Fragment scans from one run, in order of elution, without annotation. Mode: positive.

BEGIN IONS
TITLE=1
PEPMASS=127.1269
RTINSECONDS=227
43.0295 999
44.0505 165
55.0458 83
59.0480 165
68.0509 414
81.0515 83
82.0452 83
85.0782 331
107.1279 83
110.0775 83
END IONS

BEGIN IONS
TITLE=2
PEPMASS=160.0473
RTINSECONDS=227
44.0514 333
54.9874 666
59.9314 333
68.0579 333
70.9955 333
72.0832 666
72.9940 333
81.0604 333
86.0050 666
114.0391 999
END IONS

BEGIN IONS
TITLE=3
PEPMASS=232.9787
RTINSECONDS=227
56.0503 333
67.0046 666
84.0791 333
86.0988 999
95.0644 666
98.9790 666
111.0499 333
112.9880 333
135.0477 333
136.0474 333
END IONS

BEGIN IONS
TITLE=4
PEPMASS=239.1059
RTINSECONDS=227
48.9478 26
54.9874 26
56.9683 52
58.0458 26
60.0806 26
71.9520 52
98.9776 999
126.0551 52
136.0818 52
152.0795 52
END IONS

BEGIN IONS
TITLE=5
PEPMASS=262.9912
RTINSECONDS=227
46.0673 666
47.0319 333
70.0690 666
83.0002 333
98.9790 999
101.0195 666
104.9946 666
116.0802 666
120.0843 666
190.9203 666
END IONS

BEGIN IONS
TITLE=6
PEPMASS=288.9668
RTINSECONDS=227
55.0854 500
109.0786 500
112.0548 500
128.9863 500
130.9377 500
146.9229 500
154.0651 500
160.0798 500
181.0904 999
184.9938 500
END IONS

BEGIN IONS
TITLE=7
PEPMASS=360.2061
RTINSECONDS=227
70.0667 749
120.0843 500
182.9903 500
184.9518 999
198.8083 500
210.9898 500
213.1346 500
214.9686 500
228.9980 749
238.9613 500
END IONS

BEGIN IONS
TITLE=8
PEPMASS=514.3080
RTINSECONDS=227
101.1255 333
136.0589 333
155.0838 666
184.9537 666
185.2367 333
240.1795 666
268.1807 999
300.1870 666
339.2520 666
367.2506 666
END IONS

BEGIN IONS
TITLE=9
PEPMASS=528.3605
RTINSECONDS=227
54.9551 333
70.0702 333
79.8691 333
86.1145 333
117.0422 333
183.1539 999
211.1531 666
318.2151 666
397.2634 666
528.3649 666
END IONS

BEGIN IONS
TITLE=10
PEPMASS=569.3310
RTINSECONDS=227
76.9990 333
150.1325 333
155.0190 666
169.1669 333
183.1557 333
244.1730 333
317.0680 666
325.0529 333
327.3018 999
569.3389 666
END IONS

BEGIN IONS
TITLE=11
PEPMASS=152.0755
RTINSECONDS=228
55.0312 34
66.0464 34
92.0522 69
106.0687 103
107.0785 999
108.0843 69
110.0407 172
134.0663 69
135.0330 308
152.0726 322
END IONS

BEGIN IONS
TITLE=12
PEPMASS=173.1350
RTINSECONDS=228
41.0397 79
42.0351 292
44.0505 124
45.0353 41
59.0620 245
69.0703 488
71.0631 55
83.0002 68
86.0989 999
127.1256 88
END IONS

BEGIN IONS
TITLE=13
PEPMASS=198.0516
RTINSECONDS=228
54.9874 68
56.9673 18
69.0727 18
71.9520 36
74.9351 27
83.0002 18
86.1002 27
98.9776 999
108.0712 18
116.9905 18
END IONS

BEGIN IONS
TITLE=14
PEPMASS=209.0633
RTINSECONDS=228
54.9874 749
67.9247 250
71.9520 250
74.9339 250
85.0381 500
92.0522 500
98.9762 999
104.0205 250
109.0845 250
194.1555 749
END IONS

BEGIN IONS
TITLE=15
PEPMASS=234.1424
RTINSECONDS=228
45.0344 318
55.0615 159
72.0820 159
83.0514 238
111.0440 999
123.0594 238
130.0676 159
155.0751 318
173.0772 318
191.1592 397
END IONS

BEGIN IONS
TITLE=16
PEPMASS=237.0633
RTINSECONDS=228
56.0482 85
80.0488 170
81.0680 170
83.0181 170
84.0495 339
86.0180 170
100.9871 85
108.0449 170
125.0756 999
126.0236 254
END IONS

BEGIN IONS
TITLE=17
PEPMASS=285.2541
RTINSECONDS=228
57.0713 666
71.0074 333
73.0265 333
84.0470 333
98.9748 333
136.0671 666
137.0673 999
154.9386 666
184.9461 666
268.1071 666
END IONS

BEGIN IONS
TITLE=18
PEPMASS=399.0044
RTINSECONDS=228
194.9356 302
198.9650 302
226.9610 755
236.9474 453
244.9775 755
266.9578 755
308.9699 604
316.9905 999
338.9803 755
340.9263 453
END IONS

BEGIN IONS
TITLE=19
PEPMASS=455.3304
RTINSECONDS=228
59.0620 176
88.0397 176
116.0348 176
133.0999 176
134.0501 351
244.9753 351
256.9748 351
265.2659 527
294.2993 999
322.2920 351
END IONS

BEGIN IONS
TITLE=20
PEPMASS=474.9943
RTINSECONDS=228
112.0325 200
134.0484 400
180.8352 200
270.9265 400
294.2825 599
342.9534 999
354.9504 400
369.1653 400
384.9543 599
414.9691 799
END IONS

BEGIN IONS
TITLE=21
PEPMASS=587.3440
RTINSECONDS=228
62.0087 250
76.9300 250
137.1381 250
155.0173 250
230.9695 250
235.9167 250
281.2427 250
300.9204 250
327.3095 749
466.9517 999
END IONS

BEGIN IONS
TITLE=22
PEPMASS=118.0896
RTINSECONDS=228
57.8917 53
58.0672 999
59.0750 211
72.0796 53
76.9263 53
91.0558 211
100.0571 53
105.9978 53
111.9328 53
118.0875 158
END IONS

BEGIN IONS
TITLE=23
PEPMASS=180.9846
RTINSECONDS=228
54.9864 79
56.9662 10
71.9532 37
98.9790 999
END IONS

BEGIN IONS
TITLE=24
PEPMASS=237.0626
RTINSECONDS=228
40.9308 83
56.0503 83
73.0781 83
80.0576 83
83.0155 83
84.0470 413
98.9804 165
108.0507 165
125.0725 999
126.0220 165
END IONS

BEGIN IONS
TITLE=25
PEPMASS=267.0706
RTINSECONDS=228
46.0654 500
82.0312 500
85.0329 999
86.0324 999
98.0500 500
98.9902 500
110.0687 500
112.9268 999
137.0492 999
232.1050 999
END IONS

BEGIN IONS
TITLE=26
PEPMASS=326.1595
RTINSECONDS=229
58.0672 71
59.0523 35
70.0667 71
83.8898 35
85.0264 35
135.0069 71
140.1464 71
167.0079 71
194.1085 999
207.1109 71
END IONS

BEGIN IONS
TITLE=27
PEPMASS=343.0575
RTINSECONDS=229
98.9790 599
102.9697 200
172.9497 999
178.9785 400
194.1085 599
211.9790 599
229.9987 400
241.9951 400
260.9688 599
283.0321 400
END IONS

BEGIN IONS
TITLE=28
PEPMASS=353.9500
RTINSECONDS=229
57.0745 171
59.0631 999
72.0820 342
86.0976 342
198.9768 342
249.1059 342
285.9120 954
313.9228 342
340.9341 685
341.9261 514
END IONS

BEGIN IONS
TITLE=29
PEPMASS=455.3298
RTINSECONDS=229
43.9591 122
59.0642 122
88.0410 365
116.0379 122
123.0906 122
134.0484 487
256.9748 243
265.2659 365
294.2897 999
322.2820 243
END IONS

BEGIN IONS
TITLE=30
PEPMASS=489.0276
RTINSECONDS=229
85.0290 157
112.0563 629
126.0551 157
178.8300 157
266.9601 314
338.9700 999
340.9263 314
356.9894 314
368.9791 786
429.0138 887
END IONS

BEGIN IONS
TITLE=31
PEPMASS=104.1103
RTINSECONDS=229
42.0342 37
43.0185 37
44.0505 276
44.9043 37
45.0344 224
57.0554 37
58.0672 653
59.0739 74
60.0838 999
104.1094 111
END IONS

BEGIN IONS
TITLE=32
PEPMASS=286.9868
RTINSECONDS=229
70.0667 50
98.9818 100
112.9283 100
136.0688 100
154.9351 883
172.9460 201
182.9885 100
196.9461 382
198.9630 581
214.9646 999
END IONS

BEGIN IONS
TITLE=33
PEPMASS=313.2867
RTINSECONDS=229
46.0644 500
55.0531 500
57.0352 500
67.0576 500
71.0832 999
81.0768 500
91.0544 999
98.9762 999
198.9590 999
199.9832 999
END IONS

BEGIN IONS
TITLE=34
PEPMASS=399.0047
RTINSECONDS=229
226.9631 284
236.9453 379
244.9753 379
254.9512 284
256.9658 284
266.9555 652
278.9542 284
317.0030 999
338.9803 543
340.9315 510
END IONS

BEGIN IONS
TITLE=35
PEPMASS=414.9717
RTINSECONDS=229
99.0909 250
132.9637 250
166.1807 250
185.8991 250
226.9313 250
228.9321 250
245.0589 250
256.9658 999
262.9659 250
282.9210 749
END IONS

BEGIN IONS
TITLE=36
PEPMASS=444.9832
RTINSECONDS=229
73.0481 253
80.0563 126
140.0183 126
201.8977 126
202.0535 126
240.9752 126
312.9351 999
330.9529 253
354.9478 632
384.9460 379
END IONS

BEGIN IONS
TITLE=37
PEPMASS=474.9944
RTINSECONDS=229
49.9101 144
231.8032 144
270.9242 575
288.9308 287
312.9251 431
324.9872 287
342.9430 999
354.9557 287
384.9653 287
414.9634 719
END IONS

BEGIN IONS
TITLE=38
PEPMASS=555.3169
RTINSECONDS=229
57.0723 35
71.0856 71
123.1218 71
155.0138 999
239.2418 141
243.0347 71
313.2882 559
317.0731 71
393.2513 141
537.3121 71
END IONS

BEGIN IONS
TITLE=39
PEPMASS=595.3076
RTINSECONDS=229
155.0138 221
283.0368 221
313.2882 331
317.0731 221
393.2513 221
415.2555 221
433.2509 221
456.9748 221
475.0035 331
595.3016 999
END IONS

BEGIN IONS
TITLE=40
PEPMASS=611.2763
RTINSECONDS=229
83.0437 250
174.9720 250
177.8934 250
221.0923 750
282.0494 500
355.0934 750
356.0872 999
366.0881 500
373.0504 500
595.2982 999
END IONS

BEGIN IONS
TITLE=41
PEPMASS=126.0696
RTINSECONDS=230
42.0706 285
59.9108 285
65.0191 285
67.0369 285
68.0278 285
70.0667 285
70.9861 285
75.9054 285
81.0490 999
113.0045 333
END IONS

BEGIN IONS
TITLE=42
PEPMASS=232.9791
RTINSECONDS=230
74.0654 999
82.9771 500
84.0508 500
85.0277 999
86.1028 500
98.1099 500
98.9762 999
112.9283 500
118.9413 500
127.0242 500
END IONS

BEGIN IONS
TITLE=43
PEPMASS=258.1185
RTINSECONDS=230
54.9927 17
60.0479 17
74.0593 17
98.9790 880
99.9855 33
109.0434 33
116.9905 33
126.0694 999
155.0313 50
157.0238 33
END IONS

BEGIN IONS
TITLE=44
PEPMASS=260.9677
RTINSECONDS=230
98.9790 999
99.9855 352
101.0153 117
101.9469 117
121.0658 117
126.0709 469
129.0502 117
135.0837 117
141.0129 117
218.9514 234
END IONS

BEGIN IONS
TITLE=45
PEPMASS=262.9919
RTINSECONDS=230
55.0458 250
70.0690 500
98.9706 500
101.0111 749
104.9932 999
127.0290 500
142.0394 500
147.0831 500
199.1037 500
232.0857 500
END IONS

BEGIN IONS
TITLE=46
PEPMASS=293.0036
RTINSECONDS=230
69.1019 163
101.0620 163
110.9818 163
114.0542 163
131.8995 163
135.0085 999
139.1549 163
150.9689 163
159.0289 163
160.9630 325
END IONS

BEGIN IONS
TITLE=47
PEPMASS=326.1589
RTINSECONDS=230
57.0745 17
58.0694 17
59.0502 17
70.0102 17
73.0289 17
75.1007 17
96.0481 17
124.0530 52
194.1085 999
194.9337 35
END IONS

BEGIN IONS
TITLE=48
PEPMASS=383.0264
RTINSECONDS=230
98.9790 599
152.9821 200
175.0054 200
238.0000 400
250.9793 599
256.9793 799
292.9941 599
304.9957 400
310.9989 400
323.0039 999
END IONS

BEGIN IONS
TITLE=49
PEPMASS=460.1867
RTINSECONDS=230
45.9844 250
87.0430 250
89.0606 250
110.0820 250
112.0593 250
156.0830 999
199.7686 250
255.9351 250
256.9726 250
287.1277 250
END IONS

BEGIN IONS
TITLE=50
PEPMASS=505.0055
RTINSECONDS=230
109.1345 115
176.8359 115
282.9115 115
312.9301 229
354.9478 764
372.9690 229
384.9598 862
402.9702 229
444.9893 999
463.0001 229
END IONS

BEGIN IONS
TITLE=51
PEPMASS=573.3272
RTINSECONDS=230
81.0730 61
126.0268 61
155.0191 121
313.2757 999
314.2889 121
317.0731 243
354.9584 121
393.2485 121
452.9789 121
537.2991 121
END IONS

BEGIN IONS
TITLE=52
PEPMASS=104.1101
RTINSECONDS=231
42.0342 36
43.0213 71
44.0505 310
45.0354 458
57.0522 36
58.0673 935
59.0740 107
60.0828 999
68.9070 36
104.1095 273
END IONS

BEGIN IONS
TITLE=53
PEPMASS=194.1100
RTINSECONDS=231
53.9265 500
58.0662 999
70.0279 500
84.0225 500
95.0631 500
98.0626 500
108.0844 500
116.0713 500
119.0349 500
149.0343 999
END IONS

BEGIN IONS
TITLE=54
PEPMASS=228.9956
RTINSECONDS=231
70.0656 599
74.9400 400
86.0989 599
100.9970 400
115.9638 400
116.0728 799
126.9689 400
138.9595 400
146.9230 599
183.1008 999
END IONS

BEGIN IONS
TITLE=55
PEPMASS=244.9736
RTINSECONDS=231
70.0691 243
80.0526 243
85.0291 999
86.0337 613
96.0330 243
102.9683 405
112.0549 629
113.0598 405
142.0378 731
154.9405 451
END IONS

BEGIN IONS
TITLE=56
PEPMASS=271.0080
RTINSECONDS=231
56.9652 180
100.9956 526
128.9912 999
134.0632 331
150.0655 144
152.0727 928
176.0967 180
198.9810 205
219.0868 360
237.0947 144
END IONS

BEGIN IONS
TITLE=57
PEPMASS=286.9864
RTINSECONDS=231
98.9805 100
112.9239 201
128.9928 100
152.0744 100
154.9370 546
172.9480 251
196.9502 429
198.9671 502
214.9627 999
226.9569 151
END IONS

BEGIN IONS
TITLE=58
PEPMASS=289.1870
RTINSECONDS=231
56.0493 333
60.0806 333
100.0389 999
104.0077 333
113.0598 333
123.0439 333
138.9611 666
154.9370 666
182.9848 666
214.9586 666
END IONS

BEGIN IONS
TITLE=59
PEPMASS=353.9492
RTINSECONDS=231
59.0599 651
98.9777 813
198.9889 488
199.9814 488
256.9750 325
272.0058 325
285.9099 999
312.9229 325
340.9344 813
341.9134 651
END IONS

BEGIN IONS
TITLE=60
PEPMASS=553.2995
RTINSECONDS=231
81.0680 200
109.1052 200
121.1014 200
123.1141 200
155.0174 999
219.2179 400
237.2289 400
306.8690 400
311.2718 400
340.9240 400
END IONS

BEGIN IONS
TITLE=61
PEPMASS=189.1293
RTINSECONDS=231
56.9716 200
58.0351 200
69.0715 200
73.0794 200
75.0593 200
84.0844 200
86.0989 599
98.9777 999
101.0762 200
106.9754 200
END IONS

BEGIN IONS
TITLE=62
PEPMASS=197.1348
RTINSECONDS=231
56.9652 67
66.0773 67
82.0657 322
84.0187 101
98.9833 67
122.0902 67
142.9589 67
151.1262 999
152.0623 67
197.1376 134
END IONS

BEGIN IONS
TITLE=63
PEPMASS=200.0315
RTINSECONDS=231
54.9864 77
71.9532 26
91.0572 133
98.9777 999
117.0605 14
118.0693 461
119.0763 513
137.0213 24
141.0130 18
154.0478 693
END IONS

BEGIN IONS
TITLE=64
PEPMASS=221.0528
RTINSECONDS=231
54.9875 152
91.0558 152
98.9791 999
117.0605 152
118.0708 380
119.0793 594
132.0466 152
154.0496 411
158.0841 152
175.1060 152
END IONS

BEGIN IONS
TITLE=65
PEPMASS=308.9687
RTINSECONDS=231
59.0643 999
72.0904 250
107.0873 500
122.0808 250
143.0362 250
170.0676 749
183.0019 250
191.0253 250
194.9397 250
204.0723 250
END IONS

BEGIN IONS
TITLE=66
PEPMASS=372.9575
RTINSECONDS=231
98.9791 599
184.9443 999
199.9853 400
202.9636 400
214.9586 400
228.9599 400
236.9541 400
256.9773 400
272.0266 400
312.9402 400
END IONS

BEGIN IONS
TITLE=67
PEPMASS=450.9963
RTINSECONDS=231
90.9942 500
160.1885 500
196.8930 500
200.8767 500
202.9095 500
232.9817 500
236.9476 500
277.0540 500
308.9775 999
390.9724 999
END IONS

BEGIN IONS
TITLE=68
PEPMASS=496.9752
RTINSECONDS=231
107.0757 333
113.8412 333
189.0995 333
233.1748 333
256.9705 999
306.8912 333
311.2768 666
312.2793 333
338.9625 333
414.9666 999
END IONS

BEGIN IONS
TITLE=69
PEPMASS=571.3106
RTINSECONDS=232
59.0621 141
62.8950 141
125.1465 141
155.0192 141
178.9072 141
212.7595 141
311.2743 999
317.0783 282
450.9953 424
511.0047 282
END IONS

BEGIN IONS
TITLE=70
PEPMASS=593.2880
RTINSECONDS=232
57.9827 500
205.8993 500
227.7621 999
240.7289 500
267.1119 500
311.2718 999
331.6566 500
492.9944 999
533.0048 999
593.2910 999
END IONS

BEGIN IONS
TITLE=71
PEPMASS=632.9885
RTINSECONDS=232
93.1002 500
94.9659 500
196.8891 500
200.0310 500
228.1908 500
265.1402 500
267.7830 500
387.2687 500
512.9572 999
572.9601 999
END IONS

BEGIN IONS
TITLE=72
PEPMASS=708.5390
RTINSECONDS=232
57.9827 200
85.0200 200
88.0252 200
141.1282 200
167.1824 200
184.0776 200
206.1312 200
245.0876 200
512.9349 400
663.4865 999
END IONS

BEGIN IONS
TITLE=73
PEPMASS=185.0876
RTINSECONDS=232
58.9801 176
60.9597 59
83.0016 176
84.0007 176
85.0291 59
96.9289 59
102.0137 176
102.9698 999
112.0088 176
112.9254 117
END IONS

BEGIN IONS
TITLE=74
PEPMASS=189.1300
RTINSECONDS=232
54.9854 295
56.9695 197
62.9764 197
69.0728 197
71.9533 197
84.0780 197
86.1003 655
98.9763 999
106.9696 393
143.1203 295
END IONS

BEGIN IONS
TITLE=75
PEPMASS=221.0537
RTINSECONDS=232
62.9608 500
69.0377 500
81.0352 500
85.9439 500
95.0646 500
98.9763 500
102.9698 500
116.8615 500
130.0309 500
204.1206 999
END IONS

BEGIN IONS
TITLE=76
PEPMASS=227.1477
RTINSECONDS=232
53.0181 149
57.0342 149
84.0819 999
84.9980 298
98.9791 298
103.0126 298
112.9254 298
126.0190 298
181.1455 298
227.1455 298
END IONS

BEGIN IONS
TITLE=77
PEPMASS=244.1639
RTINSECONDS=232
55.0532 15
57.0363 20
60.0807 25
69.0482 15
83.0541 20
85.0317 999
101.0621 25
112.0520 532
144.1072 25
185.0897 20
END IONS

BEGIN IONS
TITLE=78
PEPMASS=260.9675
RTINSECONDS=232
57.0586 153
71.9545 153
72.0809 153
83.0541 306
85.0304 766
95.0221 153
98.9777 999
99.9814 460
102.9713 153
112.0535 882
END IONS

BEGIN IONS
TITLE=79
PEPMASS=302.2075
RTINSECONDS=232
40.9426 250
59.0621 999
81.0731 500
99.0798 749
102.9698 500
112.0594 749
200.9804 500
211.9834 500
260.9669 500
266.9490 500
END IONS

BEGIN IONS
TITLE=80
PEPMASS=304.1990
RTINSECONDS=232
74.0606 497
84.0419 199
86.0977 999
90.0569 199
111.1197 199
113.0629 199
127.1258 199
142.1234 298
187.1489 298
191.1090 398
END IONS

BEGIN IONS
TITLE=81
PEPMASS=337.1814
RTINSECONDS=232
59.0621 87
86.1055 87
122.0763 173
154.0933 130
167.0789 87
174.9908 87
182.0906 87
198.0979 999
216.1100 443
228.9920 130
END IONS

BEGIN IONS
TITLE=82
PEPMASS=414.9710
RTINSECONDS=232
52.9782 127
59.0524 127
98.9763 254
128.0910 127
131.9449 127
256.9752 999
270.9246 254
295.0042 254
342.9512 254
354.9482 254
END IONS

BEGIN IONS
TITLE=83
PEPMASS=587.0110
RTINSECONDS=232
61.9025 175
96.0950 175
116.0365 175
118.9460 175
157.8298 175
182.8842 175
256.9324 175
259.1764 175
466.9584 999
527.0034 350
END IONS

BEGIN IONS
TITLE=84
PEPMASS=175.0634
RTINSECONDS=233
43.0213 50
58.0662 101
59.0729 50
60.0578 101
70.0656 999
84.9967 50
88.0240 101
98.9819 50
113.0046 50
130.0709 252
END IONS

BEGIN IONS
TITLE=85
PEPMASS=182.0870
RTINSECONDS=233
54.9865 130
55.9820 44
56.9652 58
82.9977 155
91.0546 119
98.9777 999
99.9814 348
111.0042 73
119.0503 97
136.0771 58
END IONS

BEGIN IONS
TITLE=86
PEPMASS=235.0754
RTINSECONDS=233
54.9844 113
56.9652 113
59.0492 113
83.0016 226
98.9777 999
99.9842 338
101.0635 226
139.0341 226
143.0211 226
174.0977 226
END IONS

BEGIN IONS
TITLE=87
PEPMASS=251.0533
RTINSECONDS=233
56.0525 69
56.9674 69
59.0535 139
61.0102 139
82.9811 139
98.9791 999
128.9993 139
131.0054 278
196.9700 278
223.9816 478
END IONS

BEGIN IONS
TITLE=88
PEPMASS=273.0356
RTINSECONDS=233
44.9722 333
69.0541 333
75.0253 666
81.9308 333
98.9791 999
120.9593 333
125.9906 333
128.9897 333
136.0361 333
152.0780 666
END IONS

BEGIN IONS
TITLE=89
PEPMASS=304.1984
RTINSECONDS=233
56.0504 153
69.0739 153
74.0619 382
86.0990 999
111.1182 229
125.1135 153
127.0909 153
143.0077 153
155.0823 153
191.1090 229
END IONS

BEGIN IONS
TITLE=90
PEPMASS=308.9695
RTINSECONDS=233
42.0306 72
59.0621 999
69.0739 72
86.0977 72
122.0763 145
183.0077 145
191.0255 145
194.9339 145
211.0820 145
236.9499 145
END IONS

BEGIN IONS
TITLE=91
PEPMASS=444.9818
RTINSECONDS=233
98.9763 271
136.0640 90
147.0696 90
155.0315 90
256.9707 575
260.9601 181
312.9330 999
330.9431 181
341.0280 181
384.9630 181
END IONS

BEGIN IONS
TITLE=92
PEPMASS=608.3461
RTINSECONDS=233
173.9105 89
177.1259 89
184.0892 89
287.1542 89
309.1729 89
384.9492 89
466.9372 89
495.2533 178
531.0892 89
608.3378 999
END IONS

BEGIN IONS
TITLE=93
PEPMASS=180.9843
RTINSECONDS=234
54.9885 60
71.9545 32
98.9777 999
END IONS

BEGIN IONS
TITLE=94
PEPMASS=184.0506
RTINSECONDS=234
43.0194 31
54.9865 65
56.9652 52
71.9521 52
83.0003 594
84.9941 31
86.0951 31
98.9777 999
101.0098 165
111.0071 225
END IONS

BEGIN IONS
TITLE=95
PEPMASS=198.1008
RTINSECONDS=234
54.9865 44
56.9684 15
71.9533 22
82.9977 15
98.9763 999
101.0112 15
111.0101 15
116.9892 15
167.0862 15
END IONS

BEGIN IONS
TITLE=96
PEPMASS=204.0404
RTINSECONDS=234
56.9663 896
62.9284 228
67.9850 937
80.0527 228
81.9995 228
84.0445 228
96.0441 228
98.9763 570
102.9698 999
190.0225 570
END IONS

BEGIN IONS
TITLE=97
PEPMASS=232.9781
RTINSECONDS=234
44.0478 80
56.0504 199
57.0374 80
69.0459 40
70.0691 80
71.0643 40
74.0606 999
84.0458 80
85.0330 80
86.1003 475
END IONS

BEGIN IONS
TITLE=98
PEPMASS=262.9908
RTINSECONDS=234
56.9663 333
63.0534 333
65.0123 333
70.0632 333
74.0667 333
84.0496 333
98.9721 333
104.9947 666
120.0829 999
143.0043 666
END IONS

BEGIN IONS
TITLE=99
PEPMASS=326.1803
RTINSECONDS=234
46.0674 188
57.0703 94
59.0481 94
149.0327 282
183.1047 188
194.1087 999
201.0541 188
210.0582 188
279.1048 282
326.1819 188
END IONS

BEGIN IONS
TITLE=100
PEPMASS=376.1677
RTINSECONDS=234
59.0632 134
70.0715 268
74.0631 268
116.0759 999
136.0673 134
243.0875 268
244.0394 268
286.0336 268
304.0421 402
316.0583 402
END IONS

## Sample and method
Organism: Homo sapiens
MS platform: ABI Sciex 6600 TripleTOF
Preparation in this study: Cells extracted with acetonitrile:methanol:water 2:2:1 with labeled internal standards, homogenized, sonicated, dried, reconstituted in 50% acetonitrile; HILIC (BEH Amide) UPLC with TripleTOF 6600 IDA, positive mode.
This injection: strain: MCF-7; genotype: YEATS5 knockdown; material: breast cancer cells; sample source: MCF-7 cell
Project: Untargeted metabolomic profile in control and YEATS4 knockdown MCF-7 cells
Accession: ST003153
